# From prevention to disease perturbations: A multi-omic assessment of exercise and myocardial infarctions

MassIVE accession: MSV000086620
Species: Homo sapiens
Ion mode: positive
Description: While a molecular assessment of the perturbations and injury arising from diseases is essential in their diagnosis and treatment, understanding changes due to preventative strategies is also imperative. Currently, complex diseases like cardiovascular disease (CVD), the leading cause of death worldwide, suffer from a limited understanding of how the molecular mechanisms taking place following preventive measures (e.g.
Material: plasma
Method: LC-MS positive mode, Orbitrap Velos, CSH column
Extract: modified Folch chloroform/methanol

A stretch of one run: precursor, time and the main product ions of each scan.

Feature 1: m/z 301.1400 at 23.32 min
     peak_mz          int
    153.1831         0.02
    240.2731         0.04
    241.0568         0.02
    242.0772         0.02
    243.0791         0.03
    244.1812         0.04
    245.1630         0.16
    255.2337         0.04
    257.2151         0.02
    260.1541         0.03
    282.2937         0.04
    283.2312         0.14
    284.3400         0.04
    301.1438         1.00

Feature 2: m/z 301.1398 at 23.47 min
     peak_mz          int
    130.0843         0.05
    171.0368         0.19
    173.1910         0.22
    175.1559         0.07
    199.2018         0.12
    200.1334         0.06
    209.2556         0.16
    217.1023         0.09
    231.1451         0.07
    240.0147         0.11
    245.1555         1.00
    259.2019         0.08
    283.2411         0.26
    284.1808         0.08

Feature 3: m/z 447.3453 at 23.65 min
     peak_mz          int
    149.0229         0.39
    150.0263         0.17
    169.9645         0.06
    177.1073         0.04
    231.9816         0.20
    249.9917         0.16
    288.0450         0.29
    292.0018         0.10
    306.0540         0.20
    350.3777         1.00
    360.9877         0.05
    385.3324         0.05
    386.3387         0.04
    405.0109         0.04

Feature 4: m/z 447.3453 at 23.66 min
     peak_mz          int
     85.0836         0.37
     86.0956         0.08
     99.0778         0.26
    100.1307         0.09
    141.1102         0.90
    142.1021         0.47
    149.1209         0.10
    149.9740         0.04
    289.1100         0.68
    290.1199         1.00
    307.2024         0.20
    308.1490         0.32
    350.3896         0.10
    416.4260         0.05

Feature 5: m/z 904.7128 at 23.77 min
     peak_mz          int
    184.0265         1.00
    592.4995         0.05
    618.5019         0.07
    720.7036         0.04
    721.6632         0.04
    843.6646         0.11
    844.6640         0.59
    845.6627         0.18
    885.7239         0.03
    886.7469         0.04
    887.7856         0.04
    904.7112         0.17

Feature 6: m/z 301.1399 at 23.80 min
     peak_mz          int
    134.1795         0.06
    152.9269         0.07
    171.0595         0.13
    173.1777         0.07
    188.9736         0.06
    228.1433         0.06
    239.2184         0.12
    240.2662         0.26
    242.2088         0.06
    245.1050         0.75
    258.9020         0.13
    270.3356         0.08
    282.2330         0.31
    283.2357         1.00

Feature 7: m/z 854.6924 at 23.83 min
     peak_mz          int
    184.0474         1.00
    185.0380         0.04
    592.5099         0.03
    794.6567         0.07
    795.6728         0.10

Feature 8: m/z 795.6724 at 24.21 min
     peak_mz          int
    184.1181         0.40
    265.2529         0.35
    603.6328         0.06
    612.6605         0.27
    613.8626         0.05
    614.8901         0.39
    615.6358         1.00
    616.5664         0.09
    617.5819         0.20
    632.6442         0.10
    633.6042         0.36
    736.5599         0.75
    737.5287         0.08
    752.5500         0.04

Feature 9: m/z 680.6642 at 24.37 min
     peak_mz          int
    133.8281         0.39
    191.0778         0.31
    215.0550         0.42
    264.2716         0.45
    345.2880         0.31
    488.3323         0.44
    543.6094         0.33
    603.4835         0.31
    612.7917         0.33
    662.6425         1.00

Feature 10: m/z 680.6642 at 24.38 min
     peak_mz          int
    311.3106         0.06
    383.3710         0.07
    422.4420         0.04
    423.3285         0.04
    568.1584         0.06
    604.5513         0.26
    620.3475         0.09
    622.5306         0.48
    623.5271         0.04
    624.3840         0.17
    644.5450         0.14
    645.6193         0.05
    662.5851         1.00
    663.4919         0.52

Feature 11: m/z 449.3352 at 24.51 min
     peak_mz          int
     85.0857         0.25
     99.0891         0.31
    141.1804         0.78
    142.1556         0.65
    289.2638         0.27
    290.1682         0.74
    291.1550         1.00
    307.2877         0.15
    308.2916         0.20
    309.2119         0.33
    389.2326         0.25
    393.0952         0.07
    431.4097         0.32
    432.3211         0.10

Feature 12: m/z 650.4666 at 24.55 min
     peak_mz          int
    347.2892         0.04
    348.3570         0.10
    349.3821         0.05
    385.4201         0.06
    386.3639         0.14
    387.3550         0.11
    443.3851         1.00
    444.3190         0.09
    537.3934         0.04
    592.4902         0.14
    593.4768         0.72
    594.4546         0.08
    632.6678         0.13

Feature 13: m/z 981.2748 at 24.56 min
     peak_mz          int
    280.9652         0.77
    282.0405         0.29
    298.9843         0.14
    340.9677         0.34
    342.0490         0.16
    355.0259         0.53
    356.1100         0.21
    429.0054         1.00
    430.0175         0.50
    503.0709         0.75
    504.0623         0.46
    945.8099         0.13
    963.0428         0.15
    964.0212         0.15

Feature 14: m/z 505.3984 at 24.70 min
     peak_mz          int
    253.0219         0.24
    267.0802         0.10
    393.1784         0.10
    417.3300         0.07
    445.3369         0.15
    447.1804         0.15
    463.2390         0.06
    469.1693         0.16
    474.6620         0.09
    487.3726         1.00
    488.4310         0.13
    496.2537         0.23
    496.8707         0.72
    497.4713         0.29

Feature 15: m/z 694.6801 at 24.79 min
     peak_mz          int
    309.2850         0.09
    311.3410         0.07
    340.2650         0.04
    617.9928         0.11
    618.7156         0.38
    634.8125         0.09
    636.5840         0.92
    658.3867         0.07
    659.5176         0.18
    663.3954         0.12
    675.5945         0.18
    676.5792         1.00
    677.5073         0.38
    686.2619         0.05

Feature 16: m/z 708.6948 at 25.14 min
     peak_mz          int
    411.4283         0.04
    581.4380         0.03
    582.4775         0.04
    632.6364         0.95
    650.6079         1.00
    663.5884         0.08
    673.7118         0.04
    690.6758         0.24
    691.6411         0.10

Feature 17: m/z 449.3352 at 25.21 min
     peak_mz          int
     85.0835         0.31
     99.1265         0.17
    141.1419         0.58
    143.1505         0.13
    289.0324         0.20
    290.0941         0.57
    291.0984         0.59
    308.1905         0.18
    309.1334         0.23
    389.0689         0.08
    390.9945         0.09
    392.9999         0.16
    407.4880         1.00
    431.4174         0.24

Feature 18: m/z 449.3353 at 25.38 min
     peak_mz          int
     99.1219         0.27
    100.0073         0.13
    142.1037         0.60
    149.0299         0.13
    289.1387         0.26
    290.1374         0.63
    291.2155         1.00
    307.1326         0.10
    308.1477         0.19
    309.1099         0.19
    388.9029         0.10
    390.8756         0.12
    393.1544         0.20
    431.2583         0.45

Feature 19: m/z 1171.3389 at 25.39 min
     peak_mz          int
    561.5192         0.07
    667.3027         0.09
    912.7885         0.08
    919.5111         0.20
   1024.6476         0.08
   1069.1404         0.06
   1110.9393         0.22
   1111.7615         0.08
   1112.9250         0.10
   1113.6040         0.06
   1134.8776         0.11
   1149.0084         0.08
   1152.8672         0.94
   1153.8005         1.00

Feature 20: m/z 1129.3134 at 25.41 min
     peak_mz          int
    280.9805         0.10
    341.0535         0.08
    343.0167         0.05
    355.0309         0.24
    356.0020         0.09
    357.0423         0.09
    429.0541         0.28
    430.1578         0.13
    431.1387         0.14
    503.1494         0.06
    727.5508         1.00
   1070.5536         0.06
   1111.9043         0.33
   1112.9457         0.21

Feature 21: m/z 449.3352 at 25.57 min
     peak_mz          int
     85.0996         0.29
     99.1017         0.42
    141.0855         0.79
    142.1401         0.67
    289.0575         0.37
    290.1372         1.00
    291.1691         1.00
    293.1487         0.13
    307.2325         0.16
    308.2152         0.30
    309.2034         0.25
    389.1934         0.12
    393.0966         0.16
    431.2507         0.44

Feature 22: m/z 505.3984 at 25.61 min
     peak_mz          int
    174.1735         0.08
    253.0636         0.27
    267.0435         0.09
    269.0757         0.12
    281.1428         0.08
    407.4702         0.09
    421.2170         0.07
    444.3658         0.09
    445.3164         0.21
    447.1037         0.17
    486.4839         0.20
    487.4393         0.55
    488.5052         0.13
    497.0181         1.00

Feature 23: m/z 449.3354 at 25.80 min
     peak_mz          int
     99.1030         0.29
    100.1309         0.12
    141.0547         0.77
    142.1204         0.46
    143.1864         0.11
    149.1538         0.08
    289.2023         0.33
    290.2061         1.00
    291.1241         0.58
    308.1778         0.24
    309.1716         0.21
    389.2860         0.11
    430.4926         0.08
    431.3846         0.36

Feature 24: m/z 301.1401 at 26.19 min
     peak_mz          int
     93.0288         0.18
     96.1060         0.18
    159.1751         0.09
    171.1955         0.49
    200.2475         0.08
    203.0940         0.09
    212.1111         0.16
    230.1924         0.08
    240.2523         0.18
    241.0572         0.16
    245.2019         1.00
    257.2895         0.09
    261.3064         0.10
    282.2205         0.20

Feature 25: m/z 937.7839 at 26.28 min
     peak_mz          int
    105.0697         0.13
    209.7819         0.15
    219.9204         0.18
    339.2282         0.13
    425.3466         0.13
    431.8798         0.13
    599.5057         0.31
    621.4865         0.26
    635.5021         0.52
    645.3392         0.13
    657.4839         1.00
    737.7076         0.17
    752.2259         0.15
    932.0778         0.12

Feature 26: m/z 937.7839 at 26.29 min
     peak_mz          int
    599.5912         0.04
    602.5915         0.03
    607.4768         0.05
    621.4926         0.26
    635.4299         0.03
    655.5858         0.04
    657.4692         0.38
    658.4822         0.03
    659.5987         0.04
    877.7511         0.11
    918.9417         0.04
    919.9430         0.10
    920.8846         0.04
    937.7737         1.00

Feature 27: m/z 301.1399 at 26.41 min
     peak_mz          int
    112.1365         0.02
    159.1957         0.02
    170.8825         0.04
    189.2269         0.02
    193.1805         0.02
    199.0154         0.02
    205.0986         0.03
    219.0986         0.02
    231.1613         0.01
    240.1671         0.03
    242.1662         0.02
    245.1844         0.11
    283.2066         0.12
    301.1360         1.00

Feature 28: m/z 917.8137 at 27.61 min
     peak_mz          int
    563.7487         0.58
    601.4154         0.60
    613.5862         0.82
    635.5140         1.00
    637.6286         0.83
    646.9305         0.48
    647.7462         0.93
    661.4908         0.92
    706.3156         0.36
    858.0101         0.47
    872.2910         0.35
    888.9016         0.35
    899.6365         0.73
    900.5751         0.96

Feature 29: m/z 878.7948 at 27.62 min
     peak_mz          int
    109.1001         0.13
    179.9873         0.12
    184.8819         0.13
    192.8021         0.13
    248.0613         0.12
    257.9503         0.13
    359.7629         0.13
    575.5021         0.80
    577.5156         0.65
    597.4843         0.90
    599.4985         0.57
    601.5175         0.90
    623.5001         1.00
    741.8048         0.14

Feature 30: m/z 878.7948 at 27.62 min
     peak_mz          int
    577.5731         0.44
    578.5441         0.53
    579.5403         0.50
    580.5243         0.44
    581.6062         0.24
    597.5823         0.82
    599.4982         0.71
    602.6276         0.16
    603.5450         0.44
    604.5408         0.65
    605.5554         0.37
    623.4992         1.00
    860.7630         0.16
    861.8209         0.61

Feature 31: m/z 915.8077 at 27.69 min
     peak_mz          int
    592.6794         0.25
    593.6331         0.31
    594.5843         0.16
    599.5439         0.17
    601.5225         0.35
    602.5544         0.17
    615.5976         0.36
    616.5284         0.24
    617.6103         0.38
    618.6101         0.32
    627.5897         0.24
    628.6774         0.19
    897.9970         0.80
    898.9297         1.00

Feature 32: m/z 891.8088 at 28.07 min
     peak_mz          int
    591.5660         0.64
    592.5639         1.00
    593.5531         0.04
    594.6130         0.03
    603.5770         0.31
    604.5677         0.59
    618.6429         0.03
    874.8564         0.18

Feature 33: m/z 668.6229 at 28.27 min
     peak_mz          int
    311.3562         0.08
    369.3369         0.41
    370.3167         1.00
    371.2858         0.79
    650.6606         0.05
    651.6099         0.06

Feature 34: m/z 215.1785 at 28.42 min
     peak_mz          int
    105.0782         0.30
    107.1162         0.21
    119.0634         0.42
    121.1333         0.36
    131.1186         0.19
    133.0654         0.78
    135.1061         0.18
    145.1395         0.56
    147.1562         0.23
    159.1530         1.00
    173.1432         0.51
    187.1376         0.78

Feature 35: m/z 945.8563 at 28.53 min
     peak_mz          int
    601.4968         0.97
    602.5021         0.70
    603.6035         0.17
    644.6007         0.16
    645.6166         0.83
    646.6210         0.55
    647.6121         0.80
    648.6312         0.66
    884.8386         0.25
    885.8660         0.26
    926.8472         0.27
    927.8379         1.00
    928.8413         0.60
    945.8524         0.54

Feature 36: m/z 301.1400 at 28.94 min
     peak_mz          int
    149.1360         0.16
    161.1797         0.17
    189.1616         1.00
    203.1514         0.50
    205.1730         0.19
    217.2402         0.20
    219.1876         0.28
    230.0289         0.15
    231.2341         0.24
    241.1039         0.21
    244.2068         0.24
    245.1491         0.47
    259.1555         0.27
    283.2148         0.45

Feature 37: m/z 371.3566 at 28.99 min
     peak_mz          int
    215.2495         0.30
    216.2603         0.47
    220.2646         0.28
    230.2549         0.37
    234.2551         0.40
    244.2546         1.00
    248.2823         0.26
    257.2732         0.29
    258.2596         0.69
    259.2754         0.32
    260.2636         0.73
    274.2749         0.56
    288.2782         0.65
    314.2889         0.31

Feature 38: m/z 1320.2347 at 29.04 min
     peak_mz          int
    800.3770         0.16
    825.2057         0.19
    905.4518         0.19
    937.7269         0.58
   1266.7437         0.33
   1267.9988         0.57
   1271.2815         0.46
   1276.8854         0.22
   1284.1807         0.45
   1285.0602         0.29
   1285.8046         0.27
   1298.7661         0.27
   1301.2272         0.86
   1302.0596         1.00

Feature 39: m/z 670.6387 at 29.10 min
     peak_mz          int
    283.3096         0.05
    301.2963         0.07
    303.1919         1.00
    369.2870         0.16
    370.4204         0.29
    371.3653         0.18
    415.2112         0.05
    496.1890         0.07
    555.4016         0.09
    610.5203         0.10
    635.4453         0.07
    652.4826         0.34
    653.5328         0.44
    662.3859         0.10

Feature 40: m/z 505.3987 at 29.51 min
     peak_mz          int
    252.9858         0.25
    329.3224         0.22
    387.0454         0.12
    405.0039         0.11
    421.0770         0.12
    445.2602         0.48
    446.8229         0.50
    447.9251         0.11
    461.4522         0.11
    469.4423         0.11
    487.3514         0.70
    488.2515         0.19
    496.7873         1.00
    497.4614         0.56

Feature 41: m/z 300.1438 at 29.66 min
     peak_mz          int
    175.9955         0.11
    225.9401         0.14
    232.2128         0.21
    245.1900         0.05
    250.2936         0.14
    258.0879         0.09
    259.1854         0.11
    264.2920         0.08
    271.7603         0.05
    283.2960         1.00

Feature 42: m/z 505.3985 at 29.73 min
     peak_mz          int
    253.0735         0.26
    329.2073         0.12
    364.8254         0.12
    387.0216         0.23
    420.1170         0.11
    420.9013         0.16
    445.3545         0.25
    446.3829         0.19
    447.1937         0.33
    447.9523         0.11
    463.4619         0.10
    486.4949         0.26
    487.4297         1.00
    496.9318         0.74

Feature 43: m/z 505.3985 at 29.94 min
     peak_mz          int
    253.0092         0.29
    386.9800         0.29
    419.8857         0.22
    420.9165         0.17
    445.2462         0.48
    446.6504         0.19
    447.3452         0.49
    448.2774         0.22
    469.3140         0.24
    486.8775         0.26
    487.5796         0.83
    488.4314         0.19
    496.7599         1.00
    497.4362         0.47

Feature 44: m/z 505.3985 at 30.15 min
     peak_mz          int
    253.0768         0.12
    386.6936         0.14
    419.4453         0.13
    420.6907         0.24
    444.8129         0.14
    445.5210         0.15
    446.6747         0.41
    447.3568         0.57
    461.2873         0.14
    486.7425         0.24
    487.4421         0.73
    488.4033         0.35
    496.7762         1.00
    497.5616         0.17

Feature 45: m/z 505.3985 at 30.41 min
     peak_mz          int
    269.3264         0.10
    282.9319         0.15
    329.3031         0.11
    386.9174         0.16
    420.0204         0.13
    445.0811         0.32
    446.3457         0.13
    447.1693         0.41
    448.0343         0.10
    460.8048         0.09
    470.4211         0.09
    487.3474         0.77
    488.4317         0.23
    496.9385         1.00

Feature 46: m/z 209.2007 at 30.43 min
     peak_mz          int
    139.0562         0.16
    148.9972         1.00
    153.0803         0.03
    166.9653         0.46
    182.1715         0.20
    190.0217         0.04
    191.0336         0.75

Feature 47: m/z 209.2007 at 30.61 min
     peak_mz          int
    139.1040         0.20
    148.9915         1.00
    153.1605         0.03
    166.0994         0.03
    167.0381         0.53
    182.1995         0.23
    190.9899         0.80

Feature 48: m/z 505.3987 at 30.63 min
     peak_mz          int
    253.0714         0.08
    329.1486         0.14
    386.8033         0.12
    387.7465         0.07
    419.2598         0.09
    420.0504         0.09
    445.0407         0.17
    447.0584         0.24
    447.8370         0.09
    469.2180         0.09
    486.7285         0.10
    487.4080         0.38
    488.3794         0.10
    496.9571         1.00

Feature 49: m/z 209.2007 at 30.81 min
     peak_mz          int
    139.1013         0.25
    149.0120         1.00
    153.1411         0.03
    167.0293         0.52
    190.1710         0.06
    191.0056         0.79

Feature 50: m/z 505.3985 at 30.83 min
     peak_mz          int
    174.1405         0.13
    253.0228         0.18
    343.1520         0.12
    387.0862         0.32
    439.4635         0.15
    445.1940         0.44
    446.2250         0.15
    447.2273         0.60
    469.3023         0.30
    486.7087         0.24
    487.3824         1.00
    488.3430         0.45
    496.7023         0.99
    497.3232         0.53

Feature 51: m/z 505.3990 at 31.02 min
     peak_mz          int
    253.0003         0.11
    362.3253         0.11
    386.8217         0.13
    420.0704         0.15
    421.0196         0.25
    445.4071         0.36
    446.4177         0.17
    447.1510         0.76
    461.4026         0.12
    463.3313         0.18
    469.1397         0.11
    487.2959         0.63
    488.2501         0.23
    496.9879         1.00

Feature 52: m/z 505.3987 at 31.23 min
     peak_mz          int
    252.9559         0.18
    329.3073         0.21
    362.7937         0.13
    389.0541         0.18
    393.2182         0.18
    420.2556         0.30
    429.1438         0.22
    437.1589         0.18
    445.0794         0.64
    446.9525         0.48
    461.3709         0.15
    487.3141         0.64
    488.7073         0.19
    497.0999         1.00

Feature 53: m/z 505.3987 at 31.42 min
     peak_mz          int
    253.1559         0.33
    269.1269         0.13
    319.1028         0.11
    365.0591         0.13
    393.1553         0.11
    419.8901         0.16
    420.9669         0.16
    429.1517         0.12
    445.1261         0.33
    447.2845         0.33
    469.2143         0.32
    487.3286         1.00
    488.4069         0.34
    497.0808         0.88

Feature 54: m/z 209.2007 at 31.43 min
     peak_mz          int
    100.0996         0.05
    139.1072         0.22
    149.0012         1.00
    153.1048         0.04
    167.0613         0.49
    190.9811         0.78

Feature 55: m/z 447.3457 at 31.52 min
     peak_mz          int
     85.0700         0.31
     86.0962         0.10
     99.0742         0.25
    100.0848         0.10
    141.1157         0.81
    142.1000         0.39
    149.0523         0.08
    150.0583         0.03
    289.0298         0.60
    290.1028         1.00
    292.0162         0.08
    307.1183         0.15
    308.1364         0.31
    391.9931         0.11

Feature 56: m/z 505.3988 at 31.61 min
     peak_mz          int
    253.1280         0.09
    386.9573         0.24
    389.0712         0.16
    417.2579         0.15
    423.0276         0.17
    444.7643         0.14
    445.3749         0.36
    446.4961         0.14
    447.2358         0.49
    448.1917         0.11
    469.2199         0.15
    469.9363         0.13
    487.3591         0.81
    496.9689         1.00

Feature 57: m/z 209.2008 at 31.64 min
     peak_mz          int
    100.1160         0.07
    139.1134         0.28
    149.0065         1.00
    153.1872         0.04
    166.1972         0.04
    167.0456         0.59
    182.2066         0.26
    190.9781         0.90

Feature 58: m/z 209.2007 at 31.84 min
     peak_mz          int
    100.0766         0.07
    139.0822         0.25
    148.9866         1.00
    153.1301         0.04
    166.9823         0.47
    182.1760         0.24
    190.9539         0.81

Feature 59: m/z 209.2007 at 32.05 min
     peak_mz          int
    100.1239         0.07
    139.1836         0.23
    148.9989         1.00
    153.1244         0.04
    167.0466         0.43
    182.1592         0.24
    191.0306         0.76

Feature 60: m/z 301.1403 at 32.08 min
     peak_mz          int
    113.0070         0.07
    128.9620         0.06
    155.9233         0.08
    170.9727         0.24
    215.1466         0.05
    245.0390         1.00
    257.2222         0.07
    265.2260         0.17
    272.2475         0.13
    273.3250         0.26
    282.2625         0.19
    283.1865         0.07
    284.7633         0.25
    286.2724         0.10

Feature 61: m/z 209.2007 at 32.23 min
     peak_mz          int
    100.0919         0.06
    139.0579         0.21
    149.0075         1.00
    153.1706         0.03
    166.9730         0.47
    182.1956         0.20
    191.0420         0.68

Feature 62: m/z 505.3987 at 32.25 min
     peak_mz          int
    252.9265         0.22
    269.0827         0.14
    387.0009         0.20
    388.1335         0.19
    420.0432         0.15
    445.3121         0.41
    446.9818         0.61
    447.8028         0.28
    463.1975         0.20
    469.2071         0.22
    477.1904         0.13
    486.5942         0.22
    487.4865         0.90
    497.1154         1.00

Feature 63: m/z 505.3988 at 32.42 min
     peak_mz          int
    387.0989         0.11
    389.8050         0.09
    393.1850         0.10
    420.2386         0.21
    444.9432         0.11
    446.0524         0.11
    447.1402         0.33
    469.2880         0.13
    487.2481         0.39
    488.2475         0.15
    493.5522         0.12
    496.8350         1.00
    497.4653         0.19
    505.3999         0.49

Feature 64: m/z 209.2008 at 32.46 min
     peak_mz          int
    139.1236         0.21
    149.0130         1.00
    166.9905         0.50
    182.2064         0.23
    190.9760         0.90

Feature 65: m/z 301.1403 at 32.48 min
     peak_mz          int
    153.1510         0.12
    171.0719         0.14
    185.1741         0.07
    189.0066         0.07
    213.2570         0.16
    219.0571         0.12
    226.8011         0.06
    233.0886         0.08
    240.1891         0.13
    245.0392         1.00
    268.0785         0.05
    282.2816         0.09
    283.3503         0.05
    284.2646         0.10

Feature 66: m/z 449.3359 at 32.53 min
     peak_mz          int
     85.0699         0.49
     99.1140         0.33
    100.0679         0.23
    141.0535         0.77
    142.1593         0.90
    289.1492         0.54
    290.1758         1.00
    291.0822         1.00
    308.2470         0.29
    309.2662         0.58
    389.1392         0.24
    390.9069         0.23
    393.0115         0.36
    431.3034         0.50

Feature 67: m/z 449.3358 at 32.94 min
     peak_mz          int
     99.0775         0.25
    141.1148         0.87
    142.0851         0.87
    289.1703         0.40
    290.1607         1.00
    291.1214         0.72
    308.2681         0.22
    309.2915         0.34
    389.1645         0.23
    391.0819         0.30
    392.1091         0.15
    393.1883         0.32
    431.2834         0.19
    449.3420         0.75

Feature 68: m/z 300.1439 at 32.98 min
     peak_mz          int
    177.1638         0.28
    225.0867         0.39
    226.0282         0.31
    241.1404         1.00
    245.0703         0.41
    255.9355         0.54
    264.0298         0.45

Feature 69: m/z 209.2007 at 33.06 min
     peak_mz          int
    139.1674         0.19
    148.9874         1.00
    166.9210         0.51
    182.2062         0.24
    190.0588         0.03
    191.0497         0.71

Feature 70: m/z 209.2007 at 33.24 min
     peak_mz          int
    100.1329         0.06
    139.1767         0.24
    149.0098         1.00
    166.9955         0.47
    190.9738         0.81

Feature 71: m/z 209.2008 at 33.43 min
     peak_mz          int
    139.1055         0.25
    149.0127         1.00
    153.1950         0.03
    166.9934         0.52
    182.1971         0.23
    190.9982         0.90

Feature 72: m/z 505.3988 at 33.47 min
     peak_mz          int
    252.8639         0.18
    329.3364         0.19
    386.8328         0.18
    419.8218         0.18
    420.8469         0.13
    445.2682         0.29
    446.1005         0.22
    447.0844         0.37
    459.7407         0.13
    461.5090         0.13
    486.4267         0.13
    487.3961         0.74
    488.5324         0.28
    497.0213         1.00

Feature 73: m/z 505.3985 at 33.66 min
     peak_mz          int
    252.9301         0.09
    329.3073         0.17
    371.1355         0.07
    420.2073         0.12
    445.2721         0.27
    446.1319         0.07
    447.0503         0.33
    447.9956         0.10
    463.2710         0.08
    469.2676         0.07
    487.1894         0.71
    488.1068         0.23
    496.7963         1.00
    497.4132         0.16

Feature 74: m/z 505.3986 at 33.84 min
     peak_mz          int
    253.1454         0.19
    342.3798         0.13
    387.0195         0.14
    405.7011         0.14
    417.2710         0.18
    419.6601         0.21
    445.3248         0.25
    446.9370         0.85
    448.0404         0.23
    461.2458         0.18
    487.1656         0.97
    488.2171         0.26
    496.9274         1.00
    497.5576         0.35

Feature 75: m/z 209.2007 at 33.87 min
     peak_mz          int
    100.1179         0.06
    139.0601         0.20
    149.0042         1.00
    167.0033         0.47
    182.2049         0.29
    191.0144         0.80

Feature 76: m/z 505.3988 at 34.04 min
     peak_mz          int
    253.0459         0.08
    329.2573         0.12
    341.7572         0.08
    387.1029         0.10
    419.9622         0.10
    420.8737         0.23
    445.0860         0.11
    446.2427         0.15
    447.2906         0.24
    462.0070         0.08
    469.2523         0.13
    487.2638         0.34
    488.0496         0.19
    496.8071         1.00

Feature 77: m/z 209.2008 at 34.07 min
     peak_mz          int
    100.0986         0.06
    139.1156         0.24
    149.0048         1.00
    166.1734         0.04
    167.0294         0.46
    182.2110         0.21
    190.9806         0.86
